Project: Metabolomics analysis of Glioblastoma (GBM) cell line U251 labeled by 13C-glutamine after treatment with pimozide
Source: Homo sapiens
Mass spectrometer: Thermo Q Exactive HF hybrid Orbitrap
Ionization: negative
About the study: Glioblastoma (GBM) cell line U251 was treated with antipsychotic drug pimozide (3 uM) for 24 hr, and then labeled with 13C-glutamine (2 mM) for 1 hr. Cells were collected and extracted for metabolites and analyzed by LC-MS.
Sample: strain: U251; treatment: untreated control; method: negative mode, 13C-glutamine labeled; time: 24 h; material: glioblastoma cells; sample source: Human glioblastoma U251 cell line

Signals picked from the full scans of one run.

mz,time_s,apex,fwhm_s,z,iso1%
92.928,355,5.2e5,9,-,-
226.075,355,2.1e5,3,-,-
208.934,356,1.0e6,4,-,-
189.039,356,7.6e5,4,-,-
292.925,356,5.7e5,3,1,9
210.931,356,5.6e5,4,-,-
302.966,356,5.5e5,3,1,21
187.043,356,5.0e5,7,-,-
178.054,356,3.5e5,10,-,-
219.078,356,2.2e5,9,-,-
276.017,356,1.6e5,4,1,23
290.928,356,5.8e5,3,-,-
267.016,356,2.7e5,4,-,-
233.048,356,1.6e5,61,-,-
297.823,356,1.5e5,4,-,-
207.049,356,4.0e5,4,-,-
172.843,358,3.4e5,3,-,-
174.840,358,3.3e5,3,-,-
171.009,358,1.9e5,10,-,-
179.841,358,2.9e5,4,-,-
234.851,358,2.4e5,4,-,-
167.837,359,3.6e5,3,-,-
232.854,359,3.1e5,4,-,-
253.827,359,1.0e6,5,-,-
219.845,359,8.3e5,5,-,-
261.812,359,7.2e5,5,1,7
315.833,359,6.1e5,4,-,-
169.834,359,5.1e5,3,-,-
317.830,359,4.9e5,4,1,15
260.815,359,4.1e5,5,-,-
171.832,359,2.5e5,3,-,-
181.838,359,2.4e5,4,-,-
336.879,359,1.6e5,7,-,-
118.924,359,2.2e5,5,-,-
128.960,360,2.7e5,61,-,-
334.882,360,1.8e5,5,-,-
124.991,360,1.3e6,4,-,-
271.069,360,4.5e5,3,1,14
299.070,360,1.7e5,3,-,-
127.001,360,6.4e5,61,-,-
228.980,361,3.9e5,12,-,-
169.014,362,2.8e5,11,-,-
232.932,362,1.6e5,12,-,-
175.025,362,4.0e5,6,-,-
166.051,362,2.6e5,10,-,-
192.034,363,8.8e5,6,-,-
187.942,363,2.3e5,11,-,-
105.019,363,2.6e5,11,-,-
267.016,363,2.5e5,4,-,-
226.075,363,2.3e5,3,-,-
227.985,363,2.1e5,7,-,-
231.931,363,1.3e6,12,-,-
189.039,363,8.1e5,4,1,11
198.075,363,7.1e5,3,1,7
269.054,363,4.8e5,3,-,-
172.958,363,4.6e5,52,-,-
165.019,363,4.2e5,12,1,10
302.966,363,4.1e5,5,-,-
290.929,363,3.7e5,3,1,5
115.040,363,2.2e5,14,-,-
142.982,364,3.2e5,15,-,-
207.049,364,3.9e5,4,1,6
271.051,364,1.6e5,3,-,-
167.018,364,7.9e5,6,-,-
193.017,364,4.4e5,60,-,-
195.013,364,2.0e5,5,-,-
155.002,364,2.7e5,44,-,-
253.827,366,1.0e6,4,-,-
219.845,366,7.4e5,3,-,-
221.842,366,4.7e5,3,-,-
261.812,366,8.0e5,4,1,8
258.818,366,1.1e6,4,-,-
260.815,366,3.8e5,3,-,-
234.850,366,2.4e5,2,-,-
258.056,367,7.2e5,6,-,-
232.854,367,3.2e5,3,-,-
327.859,367,1.7e5,1,-,-
151.061,368,4.1e5,5,-,-
184.869,368,1.5e5,3,-,-
104.954,368,2.1e5,11,-,-
182.871,368,1.9e5,3,-,-
132.013,368,8.1e5,4,-,-
197.067,368,2.3e5,4,-,-
179.841,368,1.2e6,6,-,-
181.838,369,1.1e6,6,-,-
183.834,369,3.6e5,6,-,-
188.041,369,1.5e5,2,-,-
202.802,369,2.6e5,10,-,-
282.084,370,7.4e5,4,-,-
150.039,370,2.7e5,3,-,-
203.799,370,9.0e5,10,-,-
207.836,370,6.5e5,6,-,-
222.100,370,2.0e5,4,-,-
186.017,370,1.7e5,2,-,-
134.865,371,1.1e6,25,-,-
189.035,371,7.5e5,5,-,-
209.834,371,2.2e5,5,-,-
136.024,371,1.3e6,9,-,-
119.017,371,4.1e5,9,-,-
184.020,371,4.1e5,4,-,-
170.848,371,3.2e5,8,-,-
176.837,371,1.6e6,9,-,-
115.004,371,5.4e5,9,-,-
175.840,372,5.7e5,8,-,-
178.834,372,2.3e5,6,-,-
194.030,372,1.8e5,2,-,-
193.026,372,7.1e5,8,-,-
125.873,372,2.0e5,3,-,-
318.061,372,1.4e6,4,1,12
124.991,372,6.0e5,6,-,-
218.067,372,2.9e5,6,-,-
340.940,372,2.3e5,2,-,-
344.994,372,1.8e5,6,-,-
378.975,372,1.7e5,2,-,-
178.054,372,1.8e5,4,-,-
167.837,372,4.8e5,16,-,-
170.833,372,1.8e5,3,-,-
169.834,372,6.8e5,17,-,-
171.832,372,3.4e5,16,-,-
247.094,372,2.7e5,4,-,-
356.994,372,2.2e5,6,-,-
264.959,372,2.2e5,4,-,-
195.033,373,2.8e5,8,-,-
173.843,373,5.9e5,9,-,-
177.837,373,1.9e5,7,-,-
239.044,373,3.8e5,6,-,-
309.112,373,5.6e5,4,-,-
173.057,373,4.5e5,6,-,-
204.033,374,1.5e5,4,-,-
177.845,375,2.0e5,9,-,-
131.036,375,1.8e5,3,-,-
126.020,376,9.3e5,9,-,-
96.960,376,2.2e5,7,-,-
284.956,376,2.0e5,1,-,-
567.916,376,1.7e5,1,-,-
613.144,376,4.6e5,14,1,40
157.077,376,2.5e5,2,-,-
245.078,376,1.6e5,2,-,-
256.822,376,1.2e6,10,-,-
253.827,376,9.9e5,9,-,-
213.880,376,4.7e5,16,-,-
246.937,376,4.0e5,17,-,-
260.815,376,3.8e5,10,-,-
221.842,377,5.0e5,10,-,-
149.047,377,3.9e5,13,-,-
151.874,377,3.8e5,19,-,-
255.054,377,3.5e5,2,-,-
115.040,377,1.5e5,1,-,-
258.818,377,1.2e6,9,-,-
358.145,377,6.2e5,2,1,10
618.160,377,2.5e5,9,-,-
633.127,377,2.0e5,3,-,-
234.850,377,1.6e5,8,-,-
219.845,377,8.3e5,10,-,-
154.869,377,7.7e5,21,-,-
232.854,377,2.3e5,8,-,-
96.970,378,7.6e5,13,-,-
215.877,378,1.8e5,6,-,-
168.078,378,5.1e5,2,-,-
221.093,378,3.0e5,3,-,-
350.109,378,1.6e5,2,-,-
364.889,379,3.3e5,10,-,-
307.577,379,2.6e5,3,-,-
322.929,379,1.7e5,2,-,-
182.989,379,1.4e6,23,-,-
305.068,379,4.4e5,3,2,31
265.119,379,2.1e5,2,-,-
621.179,380,3.0e5,13,-,-
168.833,380,1.5e5,1,-,-
146.082,380,6.2e5,2,-,-
167.019,380,7.2e5,16,-,-
247.040,380,6.5e5,5,-,-
300.997,380,6.0e5,19,-,-
302.993,380,2.4e5,13,-,-
196.075,380,9.0e5,2,1,5
157.863,380,7.7e5,21,-,-
184.985,381,5.8e5,23,-,-
166.051,381,5.9e5,2,-,-
235.919,381,1.6e5,1,-,-
234.920,381,7.9e5,12,-,-
165.034,381,6.8e5,3,-,-
138.056,381,3.3e5,2,-,-
187.109,381,2.6e5,5,-,-
195.033,381,2.5e5,8,-,-
122.061,381,2.1e5,1,-,-
246.046,381,1.7e5,3,-,-
353.137,381,1.7e5,1,-,-
179.056,381,1.6e5,3,-,-
150.023,382,4.4e5,3,-,-
320.977,382,3.1e5,4,1,19
231.931,382,1.6e5,1,-,-
156.866,382,5.2e5,20,-,-
368.882,382,3.3e5,9,-,-
249.110,382,3.2e5,4,-,-
297.822,382,2.6e5,6,-,-
289.907,382,6.2e5,12,-,-
335.796,382,4.3e5,9,-,-
284.956,382,4.0e5,7,-,-
198.000,382,2.8e5,7,-,-
178.074,382,2.2e5,3,-,-
276.913,382,1.8e5,1,-,-
128.999,382,1.7e5,2,-,-
339.944,382,2.9e5,7,-,-
414.964,382,2.2e5,2,-,-
337.793,382,2.1e5,2,-,-
306.076,382,2.1e5,2,-,-
231.135,382,2.0e5,2,-,-
290.904,382,1.5e6,12,-,-
362.933,382,9.0e5,4,1,23
227.985,382,7.5e5,8,-,-
366.885,382,6.1e5,7,1,24
228.980,382,4.9e5,8,-,-
378.974,382,4.8e5,7,-,-
333.799,382,4.5e5,6,-,-
344.994,382,3.9e5,4,1,16
342.998,382,3.3e5,4,-,-
299.819,382,2.7e5,6,-,-
431.169,382,2.5e5,4,-,-
320.062,382,2.4e5,6,-,-
443.168,382,2.3e5,2,-,-
278.910,382,1.9e5,1,-,-
306.959,382,1.8e5,2,-,-
348.875,382,1.5e5,2,-,-
220.065,383,1.7e5,4,-,-
232.924,383,7.1e5,7,-,-
267.016,383,4.9e5,14,-,-
291.904,383,1.9e5,5,-,-
173.046,383,1.7e5,1,-,-
255.054,383,1.6e5,2,-,-
312.909,383,1.8e5,2,-,-
265.020,383,1.5e5,4,-,-
211.930,384,1.5e6,13,-,-
252.942,384,1.5e5,2,-,-
330.919,384,2.5e5,4,-,-
292.901,384,1.9e5,6,-,-
369.132,384,2.9e5,8,-,-
214.923,384,2.7e5,11,-,-
162.023,384,1.3e6,8,-,-
225.989,384,6.1e5,9,-,-
244.996,384,5.0e5,8,-,-
505.988,384,4.4e5,100,-,-
264.959,384,3.1e5,8,-,-
354.998,384,2.9e5,9,-,-
72.993,384,2.4e5,1,-,-
356.994,384,2.1e5,7,-,-
314.906,384,1.6e5,1,-,-
132.900,384,9.8e5,19,-,-
176.950,384,4.8e5,14,-,-
275.054,384,3.8e5,7,-,-
259.059,384,3.6e5,3,-,-
213.927,384,3.0e5,12,-,-
138.890,384,1.8e5,9,-,-
172.831,384,1.7e5,4,-,-
305.963,384,2.7e5,7,-,-
316.081,384,2.4e5,1,-,-
190.018,384,2.3e5,4,-,-
243.000,385,2.5e5,8,-,-
168.991,385,3.6e5,8,-,-
194.029,385,3.2e5,8,-,-
158.046,385,2.2e5,2,-,-
189.040,385,1.7e5,3,-,-
341.941,385,1.6e5,2,-,-
132.923,385,3.4e5,11,-,-
187.061,385,1.5e5,1,-,-
130.957,385,1.4e6,9,-,-
137.892,385,6.7e5,20,-,-
115.921,385,5.3e5,11,-,-
209.834,385,2.3e5,4,-,-
231.932,385,2.2e5,2,-,-
101.934,385,1.7e5,2,-,-
338.943,385,1.5e6,7,-,-
207.837,385,7.1e5,4,-,-
161.046,385,3.2e5,9,-,-
127.870,385,2.2e5,3,-,-
191.083,385,2.0e5,2,-,-
443.169,385,1.9e5,2,-,-
427.174,385,1.8e5,3,-,-
187.109,385,1.6e5,1,-,-
137.987,385,1.6e5,3,-,-
205.840,386,7.3e5,4,-,-
340.940,386,6.8e5,7,-,-
165.019,386,5.3e5,8,-,-
236.916,386,2.5e5,9,-,-
380.972,386,2.4e5,6,-,-
285.000,386,1.5e5,2,-,-
156.943,386,1.5e5,2,-,-
100.934,386,1.2e6,10,-,-
125.873,386,3.4e5,4,-,-
170.833,386,3.1e5,7,-,-
114.056,386,8.6e5,4,-,-
228.010,386,7.7e5,6,-,-
158.952,386,5.5e5,6,-,-
230.007,386,2.8e5,5,-,-
196.902,386,2.3e5,5,-,-
204.033,386,2.8e5,4,-,-
119.073,386,2.4e5,2,-,-
245.103,386,1.7e5,2,-,-
132.954,386,5.9e5,8,-,-
105.019,386,2.3e5,5,-,-
88.988,386,1.8e5,4,-,-
161.842,387,1.2e6,13,-,-
195.906,387,3.1e5,10,-,-
132.030,387,2.5e5,5,-,-
121.029,387,2.4e5,4,-,-
253.049,387,1.6e5,2,-,-
128.035,387,1.1e6,6,-,-
175.953,387,2.4e5,12,-,-
193.073,387,4.2e5,5,-,-
144.067,387,3.4e5,5,-,-
99.926,387,2.9e5,11,-,-
170.046,387,2.8e5,4,-,-
148.033,387,1.6e5,1,-,-
160.062,387,2.3e5,17,-,-
393.277,387,1.7e5,2,-,-
174.077,387,2.6e5,3,-,-
357.132,387,2.3e5,9,-,-
200.056,387,1.7e5,2,-,-
189.060,388,1.4e6,5,1,16
287.911,388,5.0e5,3,-,-
330.919,388,1.8e5,2,-,-
302.994,388,2.4e5,5,-,-
314.905,388,1.6e5,2,-,-
312.909,388,1.6e5,2,-,-
259.130,389,6.9e5,6,-,-
320.932,389,3.0e5,4,-,-
364.889,389,2.8e5,4,-,-
236.929,389,6.9e5,8,-,-
268.901,389,6.6e5,14,-,-
270.897,389,4.8e5,14,-,-
174.947,389,2.1e5,4,-,-
262.060,389,1.6e5,2,-,-
154.947,389,5.4e5,5,-,-
139.985,389,5.1e5,2,-,-
173.957,389,1.9e5,3,-,-
152.047,389,3.4e5,7,-,-
305.068,389,3.4e5,3,-,-
220.959,389,1.5e5,2,-,-
307.577,390,1.7e5,3,-,-
181.072,390,4.5e5,3,-,-
139.051,390,3.1e5,2,-,-
455.097,391,1.6e5,3,-,-
129.019,391,4.2e5,9,-,-
305.045,391,2.6e5,6,-,-
279.866,391,1.8e5,4,-,-
70.946,391,1.0e6,5,-,-
72.943,391,8.1e5,5,-,-
128.999,391,3.3e5,5,-,-
130.996,391,2.4e5,4,-,-
172.991,392,2.3e5,4,-,-
238.926,392,3.3e5,7,-,-
146.018,392,1.6e5,2,-,-
148.024,392,3.3e5,3,-,-
328.115,392,3.1e5,3,1,11
223.019,393,1.8e5,6,-,-
265.850,393,1.5e5,5,-,-
178.054,393,1.9e5,3,-,-
105.038,393,8.1e5,3,-,-
101.024,393,6.9e5,3,-,-
130.051,393,3.5e5,8,-,-
259.004,393,5.3e5,2,-,-
289.069,393,2.2e5,4,-,-
379.076,394,2.5e5,1,-,-
381.073,394,1.7e5,1,-,-
122.926,394,2.2e5,2,-,-
266.796,394,2.9e5,2,-,-
780.287,394,1.8e5,2,-,-
486.553,394,1.5e6,2,-,-
412.621,394,1.5e6,2,-,-
632.422,394,1.1e6,2,-,-
634.419,394,7.2e5,2,-,-
628.427,394,6.4e5,2,-,-
704.357,394,5.6e5,2,-,-
562.483,394,5.1e5,2,-,-
488.551,394,4.7e5,2,-,-
708.351,394,4.4e5,2,-,-
140.976,394,3.3e5,3,-,-
340.686,394,3.1e5,2,-,-
87.973,394,3.0e5,3,-,-
134.943,394,3.0e5,2,-,-
89.970,394,2.4e5,2,-,-
626.430,394,2.1e5,2,-,-
478.564,395,1.5e6,2,-,-
338.688,395,1.5e6,2,-,-
560.486,395,1.2e6,2,-,-
630.424,395,9.7e5,2,-,-
706.355,395,6.6e5,2,-,-
237.835,395,4.7e5,2,-,-
414.618,395,3.9e5,2,-,-
702.360,395,3.6e5,2,-,-
268.793,395,3.5e5,2,-,-
636.416,395,3.4e5,2,-,-
710.349,395,2.5e5,1,-,-
490.548,395,1.7e5,1,-,-
342.725,395,1.7e5,2,-,-
712.346,395,1.5e5,2,-,-
142.975,395,5.9e5,3,-,-
114.894,395,1.2e6,3,-,-
132.946,395,7.3e5,3,-,-
552.497,395,5.6e5,2,-,-
264.756,395,4.8e5,2,-,-
